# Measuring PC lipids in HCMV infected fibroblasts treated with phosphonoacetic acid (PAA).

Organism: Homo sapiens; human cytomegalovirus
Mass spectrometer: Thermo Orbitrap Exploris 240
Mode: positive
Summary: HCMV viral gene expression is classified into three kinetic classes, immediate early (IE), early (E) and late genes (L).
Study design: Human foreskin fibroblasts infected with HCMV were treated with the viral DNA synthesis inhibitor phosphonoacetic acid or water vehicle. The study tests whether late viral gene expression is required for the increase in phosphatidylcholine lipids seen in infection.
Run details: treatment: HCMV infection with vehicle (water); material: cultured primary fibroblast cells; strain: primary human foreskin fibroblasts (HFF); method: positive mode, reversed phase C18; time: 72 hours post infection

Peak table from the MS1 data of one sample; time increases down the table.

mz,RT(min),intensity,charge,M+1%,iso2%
513.842,0.22,8.8e4,-,-,-
513.842,0.35,3.6e5,-,-,-
485.811,0.35,1.8e5,-,-,-
453.785,0.35,1.0e5,-,-,-
350.982,0.35,9.2e4,-,-,-
471.796,0.35,8.9e4,-,-,-
467.837,0.35,7.3e4,-,-,-
513.842,1.31,8.7e4,-,-,-
488.655,1.49,1.1e5,-,-,-
316.776,1.49,8.2e4,-,-,-
758.701,1.49,6.4e4,-,-,-
752.710,1.50,2.3e5,-,-,-
254.824,1.50,1.9e5,-,-,-
753.671,1.50,1.8e5,-,-,-
747.755,1.50,1.6e5,-,-,-
761.660,1.50,1.6e5,-,-,-
258.818,1.50,1.2e5,-,-,-
954.322,1.50,8.1e4,-,-,-
1300.150,1.50,7.5e4,-,-,-
742.799,1.50,7.5e4,-,-,-
666.525,1.50,6.8e4,-,-,-
1285.285,1.50,6.7e4,-,-,-
768.612,1.50,6.4e4,-,-,-
1291.202,1.50,6.3e4,-,-,-
782.442,1.52,3.6e5,-,-,-
762.621,1.52,3.4e5,-,-,-
757.666,1.52,3.3e5,-,-,-
777.487,1.52,3.2e5,-,-,-
760.624,1.52,3.1e5,-,-,-
769.573,1.52,3.0e5,-,-,-
764.618,1.52,2.9e5,-,-,-
755.668,1.52,2.8e5,-,-,-
754.707,1.52,2.7e5,-,-,-
765.579,1.52,2.7e5,-,-,-
774.529,1.52,2.6e5,-,-,-
775.490,1.52,2.5e5,-,-,-
256.821,1.52,2.4e5,-,-,-
220.118,1.52,2.3e5,-,-,-
750.713,1.52,2.1e5,-,-,-
766.615,1.52,1.9e5,-,-,-
776.526,1.52,1.8e5,-,-,-
758.627,1.52,1.7e5,-,-,-
763.582,1.52,1.6e5,-,-,-
956.319,1.52,1.6e5,-,-,-
430.697,1.52,1.6e5,-,-,-
1308.065,1.52,1.4e5,-,-,-
756.704,1.52,1.4e5,-,-,-
781.481,1.52,1.4e5,-,-,-
898.360,1.52,1.3e5,-,-,-
490.652,1.52,1.3e5,-,-,-
749.752,1.52,1.3e5,-,-,-
773.493,1.52,1.3e5,-,-,-
842.398,1.52,1.1e5,-,-,-
1293.199,1.52,1.1e5,-,-,-
838.404,1.52,1.1e5,-,-,-
900.356,1.52,1.0e5,-,-,-
1303.110,1.52,9.8e4,-,-,-
1301.112,1.52,8.3e4,-,-,-
743.761,1.52,8.0e4,-,-,-
428.700,1.52,7.9e4,-,-,-
1018.271,1.52,7.7e4,-,-,-
1014.277,1.52,7.7e4,-,-,-
778.523,1.52,7.4e4,-,-,-
763.657,1.52,7.0e4,-,-,-
376.732,1.52,6.8e4,-,-,-
312.782,1.52,6.6e4,-,-,-
767.576,1.54,3.3e5,-,-,-
780.445,1.54,2.7e5,-,-,-
779.484,1.54,2.3e5,-,-,-
778.449,1.54,1.5e5,-,-,-
748.716,1.54,1.2e5,-,-,-
1306.067,1.54,1.1e5,-,-,-
1312.060,1.54,1.1e5,-,-,-
370.741,1.54,9.9e4,-,-,-
773.567,1.54,8.8e4,-,-,-
902.354,1.54,8.2e4,-,-,-
1296.157,1.54,7.8e4,-,-,-
1016.274,1.54,7.5e4,-,-,-
1283.288,1.54,7.0e4,-,-,-
1295.196,1.54,7.0e4,-,-,-
1307.104,1.54,6.9e4,-,-,-
1286.246,1.54,6.9e4,-,-,-
844.396,1.54,6.7e4,-,-,-
1281.292,1.54,6.2e4,-,-,-
745.758,1.55,1.2e5,-,-,-
960.313,1.55,9.5e4,-,-,-
962.309,1.55,6.4e4,-,-,-
784.440,1.57,3.0e5,-,-,-
239.225,1.57,1.7e5,1,17,-
896.363,1.57,9.0e4,-,-,-
1305.107,1.57,7.5e4,-,-,-
786.437,1.58,1.8e5,-,-,-
771.570,1.58,1.5e5,-,-,-
314.779,1.58,1.3e5,-,-,-
434.691,1.58,9.5e4,-,-,-
751.749,1.58,7.5e4,-,-,-
772.532,1.60,3.3e5,-,-,-
759.663,1.60,3.0e5,-,-,-
770.535,1.60,2.4e5,-,-,-
768.538,1.60,1.5e5,-,-,-
374.735,1.60,1.4e5,-,-,-
840.401,1.60,1.2e5,-,-,-
958.315,1.60,1.2e5,-,-,-
1310.062,1.60,1.1e5,-,-,-
780.592,1.60,8.4e4,-,-,-
1298.155,1.60,8.3e4,-,-,-
1304.071,1.60,8.0e4,-,-,-
492.649,1.60,7.9e4,-,-,-
309.127,1.60,7.6e4,-,-,-
1302.149,1.60,7.0e4,-,-,-
1290.240,1.60,6.6e4,-,-,-
790.503,1.60,6.5e4,-,-,-
1292.237,1.60,6.2e4,-,-,-
335.106,1.62,6.0e5,1,17,-
370.295,1.62,1.4e5,-,-,-
793.461,1.62,9.0e4,-,-,-
1288.243,1.62,7.4e4,-,-,-
783.550,1.62,7.1e4,-,-,-
773.639,1.62,6.5e4,-,-,-
372.738,1.63,1.6e5,-,-,-
432.694,1.63,1.5e5,-,-,-
548.611,1.63,7.7e4,-,-,-
788.434,1.63,6.9e4,-,-,-
273.167,1.65,2.0e5,-,-,-
781.553,1.67,8.8e4,-,-,-
788.506,1.68,8.1e4,-,-,-
215.125,1.70,9.7e4,-,-,-
800.413,1.70,8.0e4,-,-,-
207.102,1.70,7.9e4,-,-,-
786.508,1.70,7.8e4,-,-,-
785.547,1.70,7.0e4,-,-,-
791.464,1.70,7.0e4,-,-,-
431.095,1.71,7.0e5,1,30,6
356.280,1.71,1.6e5,1,32,-
796.420,1.73,7.7e4,-,-,-
266.173,1.76,1.1e5,-,-,-
251.185,1.76,8.0e4,-,-,-
331.209,1.76,6.2e4,-,-,-
226.180,1.78,6.1e5,1,15,-
367.132,1.78,1.6e5,-,-,-
798.416,1.78,9.9e4,-,-,-
414.270,1.78,9.4e4,-,-,-
307.154,1.78,8.6e4,-,-,-
348.326,1.78,8.0e4,-,-,-
241.105,1.78,7.0e4,-,-,-
320.032,1.79,7.8e4,-,-,-
778.595,1.79,7.2e4,-,-,-
244.191,1.81,1.1e5,-,-,-
513.842,1.88,2.2e5,-,-,-
485.811,1.88,1.2e5,-,-,-
471.795,1.89,6.9e4,-,-,-
470.812,1.89,6.7e4,-,-,-
261.110,1.91,8.9e4,-,-,-
274.142,1.92,7.6e4,-,-,-
274.274,1.94,1.3e5,-,-,-
277.180,1.96,2.5e5,1,24,-
332.958,1.96,2.1e5,-,-,-
203.004,1.96,2.0e5,-,-,-
350.969,1.96,1.2e5,-,-,-
411.026,1.96,8.1e4,-,-,-
442.068,1.96,6.2e4,-,-,-
231.035,1.97,7.2e5,-,-,-
319.033,1.97,5.8e5,-,-,-
225.196,1.97,2.2e5,1,20,-
442.337,1.97,2.2e5,1,24,-
379.000,1.97,2.0e5,1,28,14
450.137,1.97,1.5e5,-,-,-
502.126,1.97,1.4e5,-,-,-
335.185,1.97,1.4e5,-,-,-
562.092,1.97,1.3e5,-,-,-
329.005,1.97,1.1e5,-,-,-
221.117,1.97,1.0e5,-,-,-
435.322,1.97,1.0e5,-,-,-
232.035,1.97,9.4e4,-,-,-
396.117,1.97,9.4e4,-,-,-
576.108,1.97,8.9e4,1,39,-
214.024,1.97,8.1e4,-,-,-
470.993,1.97,7.5e4,-,-,-
384.296,1.97,7.2e4,-,-,-
295.190,1.97,6.7e4,-,-,-
236.173,1.97,6.5e4,-,-,-
217.019,1.99,6.3e5,-,-,-
213.025,1.99,5.9e5,1,7,-
333.049,1.99,5.6e5,-,-,-
245.051,1.99,3.4e5,-,-,-
305.159,1.99,2.8e5,-,-,-
227.040,1.99,2.6e5,-,-,-
393.016,1.99,1.7e5,1,29,21
501.383,1.99,1.4e5,1,31,-
453.073,1.99,1.2e5,1,30,-
327.008,1.99,1.1e5,-,-,-
499.024,1.99,1.0e5,1,49,-
269.175,1.99,9.6e4,-,-,-
513.040,1.99,8.3e4,1,31,-
429.118,1.99,7.7e4,-,-,-
218.019,1.99,7.3e4,-,-,-
235.133,1.99,6.4e4,-,-,-
422.290,1.99,6.3e4,-,-,-
327.141,2.00,4.1e5,1,16,-
364.984,2.00,1.7e5,1,28,-
346.974,2.00,1.5e5,-,-,-
232.960,2.00,1.0e5,-,-,-
259.154,2.00,1.0e5,-,-,-
485.008,2.00,9.3e4,-,-,-
290.269,2.00,7.1e4,-,-,-
483.353,2.00,7.1e4,-,-,-
307.014,2.00,6.5e4,-,-,-
305.017,2.02,5.0e5,-,-,-
246.976,2.02,1.4e5,-,-,-
230.981,2.02,9.2e4,-,-,-
364.233,2.02,8.3e4,-,-,-
200.008,2.02,7.2e4,-,-,-
534.061,2.02,6.5e4,-,-,-
276.986,2.04,2.9e5,-,-,-
425.042,2.04,1.1e5,-,-,-
466.195,2.04,8.5e4,-,-,-
248.955,2.04,8.4e4,-,-,-
436.306,2.04,6.5e4,-,-,-
347.064,2.05,8.5e5,1,18,12
500.379,2.05,4.9e5,-,-,-
260.991,2.05,1.6e5,-,-,-
262.970,2.05,1.5e5,-,-,-
608.134,2.05,1.4e5,1,44,-
453.368,2.05,1.1e5,-,-,-
217.107,2.05,1.0e5,-,-,-
470.332,2.05,9.3e4,-,-,-
433.331,2.05,9.1e4,1,33,-
548.077,2.05,8.3e4,-,-,-
456.084,2.05,8.1e4,-,-,-
334.049,2.05,7.7e4,-,-,-
682.117,2.05,7.7e4,-,-,-
560.427,2.05,6.6e4,-,-,-
375.096,2.07,4.8e5,1,21,11
228.196,2.07,1.4e5,-,-,-
424.149,2.07,1.3e5,-,-,-
415.211,2.07,9.2e4,1,42,-
622.150,2.07,9.1e4,-,-,-
480.211,2.07,7.7e4,-,-,-
435.062,2.07,6.4e4,-,-,-
516.332,2.07,6.4e4,-,-,-
527.055,2.07,6.3e4,-,-,-
558.421,2.08,8.7e5,-,-,-
275.007,2.08,1.1e5,-,-,-
528.374,2.08,9.4e4,-,-,-
465.377,2.08,8.2e4,-,-,-
393.291,2.08,7.8e4,-,-,-
292.001,2.08,7.4e4,-,-,-
556.405,2.08,6.6e4,-,-,-
291.002,2.10,4.2e5,-,-,-
421.047,2.10,9.4e4,-,-,-
594.119,2.10,6.9e4,-,-,-
439.057,2.12,1.4e5,1,24,-
668.101,2.12,9.3e4,-,-,-
654.085,2.12,8.8e4,-,-,-
336.953,2.12,7.8e4,-,-,-
308.762,2.12,7.4e4,-,-,-
728.159,2.12,6.4e4,-,-,-
559.424,2.13,2.5e5,-,-,-
318.942,2.13,1.0e5,-,-,-
572.204,2.13,9.9e4,-,-,-
306.017,2.13,8.3e4,-,-,-
406.280,2.13,8.1e4,-,-,-
484.115,2.13,7.9e4,-,-,-
363.217,2.13,7.7e4,-,-,-
488.110,2.13,7.6e4,-,-,-
385.092,2.13,6.8e4,-,-,-
544.173,2.13,6.4e4,-,-,-
616.463,2.16,7.8e5,1,37,-
407.031,2.16,1.2e5,-,-,-
402.118,2.16,8.8e4,-,-,-
209.190,2.18,4.2e5,1,17,-
494.227,2.20,7.1e4,-,-,-
338.342,2.23,1.1e5,-,-,-
614.447,2.23,6.8e4,-,-,-
586.416,2.25,8.3e4,-,-,-
590.124,2.26,9.7e4,1,49,-
361.080,2.28,5.4e5,1,14,-
513.842,2.28,1.1e5,-,-,-
618.469,2.29,6.8e4,-,-,-
530.157,2.31,1.5e5,1,31,-
367.238,2.31,8.9e4,-,-,-
600.235,2.31,7.2e4,-,-,-
307.248,2.33,2.7e5,1,25,-
410.133,2.33,1.0e5,-,-,-
481.104,2.33,6.7e4,-,-,-
324.274,2.33,6.4e4,-,-,-
594.160,2.34,4.5e5,-,-,-
329.230,2.36,6.5e4,-,-,-
258.147,2.37,6.9e4,-,-,-
674.505,2.39,5.2e5,1,42,-
595.164,2.39,1.4e5,-,-,-
467.089,2.42,7.9e4,-,-,-
706.244,2.42,6.3e4,1,39,-
636.166,2.45,1.3e5,1,33,-
324.194,2.45,6.9e4,-,-,-
516.141,2.47,1.0e5,1,31,-
586.220,2.47,6.9e4,-,-,-
644.458,2.47,6.4e4,-,-,-
452.180,2.54,6.5e4,-,-,-
513.842,2.58,4.5e5,1,15,-
485.811,2.58,2.2e5,-,-,-
470.811,2.58,1.4e5,-,-,-
453.785,2.58,1.0e5,-,-,-
471.796,2.58,1.0e5,-,-,-
511.847,2.58,8.3e4,-,-,-
467.837,2.58,7.3e4,-,-,-
403.127,2.60,9.2e4,-,-,-
616.177,2.60,8.0e4,-,-,-
732.547,2.62,3.2e5,1,42,11
211.169,2.63,7.2e4,-,-,-
790.589,2.81,1.5e5,-,-,-
389.111,2.83,2.9e5,1,18,11
223.064,2.83,2.1e5,-,-,-
558.188,2.83,7.0e4,1,40,-
438.164,2.86,1.0e5,1,25,-
791.592,2.99,7.0e4,-,-,-
345.185,3.04,1.1e5,-,-,-
796.542,3.07,6.3e4,1,48,-
513.842,3.10,5.2e5,-,-,-
485.811,3.10,2.6e5,-,-,-
471.796,3.10,1.3e5,-,-,-
467.837,3.10,9.1e4,-,-,-
752.516,3.10,9.1e4,1,52,-
267.172,3.12,1.3e5,1,16,-
361.222,3.13,1.2e5,-,-,-
300.290,3.15,9.4e4,-,-,-
665.466,3.15,6.6e4,-,-,-
664.197,3.15,6.3e4,-,-,-
848.630,3.18,6.3e4,1,44,-
620.437,3.20,1.8e5,-,-,-
664.463,3.20,1.4e5,-,-,-
708.489,3.20,1.4e5,1,50,-
544.173,3.20,1.1e5,-,-,-
282.279,3.21,1.7e5,1,26,-
332.331,3.31,5.2e5,1,25,4
621.440,3.31,6.5e4,-,-,-
576.410,3.33,1.6e5,1,33,-
532.384,3.33,1.4e5,1,32,-
399.251,3.33,1.0e5,1,24,-
468.308,3.44,1.9e5,1,26,-
444.332,3.46,6.6e4,-,-,-
488.358,3.47,9.8e4,-,-,-
513.842,3.60,6.8e4,-,-,-
217.019,3.72,6.3e4,-,-,-
417.143,4.01,1.2e5,-,-,-
466.195,4.04,1.0e5,1,22,-
441.334,4.06,9.5e4,-,-,-
494.324,4.07,6.0e5,1,31,-
389.111,4.10,2.3e5,-,-,-
482.324,4.15,9.6e4,-,-,-
302.305,4.15,6.6e4,-,-,-
329.160,4.22,6.5e4,-,-,-
526.293,4.23,4.1e5,-,-,-
572.204,4.23,1.9e5,1,32,-
548.275,4.23,1.0e5,-,-,-
642.282,4.23,6.6e4,-,-,-
537.345,4.23,6.4e4,-,-,-
524.298,4.25,1.0e5,1,31,-
294.152,4.25,6.9e4,-,-,-
361.274,4.27,1.2e5,-,-,-
546.257,4.28,1.5e5,-,-,-
524.275,4.31,3.0e5,1,27,-
527.296,4.31,1.3e5,-,-,-
520.340,4.33,2.6e5,1,32,-
568.339,4.33,1.0e5,-,-,-
478.293,4.33,8.2e4,1,41,-
732.548,4.33,7.8e4,-,-,-
760.584,4.33,6.5e4,-,-,-
508.340,4.35,1.4e5,1,29,-
692.228,4.35,7.5e4,-,-,-
311.179,4.36,1.2e5,-,-,-
688.521,4.36,6.6e4,1,54,-
400.342,4.38,6.2e4,-,-,-
360.362,4.39,1.4e5,-,-,-
600.468,4.39,1.3e5,1,31,-
337.156,4.41,7.1e4,-,-,-
678.212,4.43,1.4e5,1,44,28
298.082,4.43,9.1e4,-,-,-
530.288,4.43,6.6e4,-,-,-
644.494,4.44,9.6e4,1,38,-
225.043,4.44,8.4e4,-,-,-
283.048,4.44,6.5e4,-,-,-
228.232,4.46,1.6e5,-,-,-
550.290,4.46,1.2e5,-,-,-
416.295,4.46,9.3e4,-,-,-
528.308,4.48,5.2e5,1,28,-
556.442,4.48,1.4e5,1,44,-
388.264,4.48,6.4e4,-,-,-
309.206,4.48,6.4e4,-,-,-
313.077,4.49,9.5e4,-,-,-
297.046,4.51,1.2e5,-,-,-
374.248,4.51,1.2e5,-,-,-
377.326,4.51,1.2e5,-,-,-
299.062,4.52,4.8e5,-,-,-
512.415,4.52,1.8e5,-,-,-
330.337,4.52,1.4e5,-,-,-
570.355,4.52,1.3e5,1,42,-
498.257,4.52,7.9e4,-,-,-
572.272,4.52,6.2e4,-,-,-
546.355,4.54,4.8e5,-,-,-
